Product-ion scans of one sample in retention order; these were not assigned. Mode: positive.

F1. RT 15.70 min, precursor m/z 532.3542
431.273 | 13,
432.273 | 22,
487.372 | 38,
488.352 | 100

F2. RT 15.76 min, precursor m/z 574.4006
133.011 | 8,
171.209 | 6,
221.048 | 8,
291.110 | 5,
349.110 | 12,
351.919 | 6,
377.366 | 7,
381.181 | 9,
389.433 | 40,
411.432 | 6,
431.390 | 21,
447.510 | 6,
487.302 | 100,
488.035 | 12,
513.144 | 7,
514.175 | 14,
529.504 | 7,
530.426 | 19,
539.500 | 14,
556.434 | 28,
557.556 | 23,
565.460 | 28

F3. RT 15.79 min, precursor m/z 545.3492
184.079 | 56,
185.140 | 4,
405.197 | 8,
485.451 | 31,
508.700 | 4,
510.522 | 11,
526.623 | 18,
527.416 | 100

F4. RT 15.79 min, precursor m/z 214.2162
56.992 | 8,
71.011 | 12,
88.115 | 37,
96.015 | 4,
100.079 | 24,
102.043 | 64,
130.995 | 15,
145.080 | 12,
151.181 | 6,
159.121 | 23,
186.093 | 30,
197.106 | 100

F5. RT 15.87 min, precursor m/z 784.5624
161.131 | 7,
184.073 | 17,
207.998 | 17,
243.077 | 33,
245.226 | 22,
263.237 | 44,
280.263 | 100,
281.060 | 9,
287.141 | 8,
298.274 | 12,
299.141 | 49,
337.120 | 99,
375.171 | 83,
393.182 | 17,
431.234 | 25,
493.308 | 8,
549.373 | 23,
566.397 | 21,
599.348 | 25,
616.375 | 10,
655.414 | 26,
672.444 | 9

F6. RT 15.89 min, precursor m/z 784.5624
245.275 | 3,
263.280 | 5,
280.289 | 13,
281.256 | 4,
298.239 | 100,
431.212 | 3,
487.336 | 15,
728.514 | 40,
766.544 | 51

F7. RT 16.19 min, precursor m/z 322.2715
138.107 | 6,
177.151 | 5,
182.040 | 5,
198.106 | 11,
217.138 | 4,
238.273 | 6,
244.074 | 6,
245.283 | 5,
249.134 | 3,
259.232 | 6,
264.220 | 10,
265.074 | 5,
278.306 | 5,
294.340 | 3,
304.230 | 84,
305.296 | 100

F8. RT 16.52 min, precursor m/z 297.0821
219.102 | 18,
225.220 | 3,
261.305 | 4,
279.250 | 35,
281.065 | 100

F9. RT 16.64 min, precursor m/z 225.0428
57.045 | 4,
84.946 | 6,
109.043 | 5,
123.039 | 6,
125.029 | 5,
127.118 | 5,
146.978 | 8,
155.068 | 9,
165.078 | 11,
167.031 | 5,
169.029 | 11,
181.139 | 6,
183.103 | 5,
189.153 | 25,
190.126 | 7,
193.112 | 13,
197.174 | 7,
207.166 | 100,
208.109 | 27,
209.076 | 46,
210.992 | 5,
222.044 | 5

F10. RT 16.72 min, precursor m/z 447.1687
141.154 | 7,
177.099 | 4,
215.106 | 8,
223.122 | 13,
241.118 | 6,
259.024 | 13,
271.223 | 14,
279.153 | 21,
289.135 | 11,
307.173 | 5,
335.152 | 100,
391.231 | 86,
429.435 | 10,
430.347 | 3,
431.217 | 13

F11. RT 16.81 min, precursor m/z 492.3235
195.073 | 14,
432.340 | 4,
447.371 | 16,
474.336 | 19,
475.362 | 100,
476.109 | 5,
483.922 | 4

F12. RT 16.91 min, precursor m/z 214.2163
87.926 | 7,
102.011 | 16,
114.148 | 28,
141.025 | 8,
155.116 | 5,
158.060 | 39,
159.161 | 22,
171.058 | 21,
186.154 | 83,
196.243 | 56,
197.224 | 100

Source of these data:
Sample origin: Homo sapiens
MS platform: LTQ Orbitrap Velos
Time: 12 hours
Material: Calu-3 2B4 cells
Method: lipidomics, positive mode
Treatment: MERS-CoV expressing RFP infection
Title: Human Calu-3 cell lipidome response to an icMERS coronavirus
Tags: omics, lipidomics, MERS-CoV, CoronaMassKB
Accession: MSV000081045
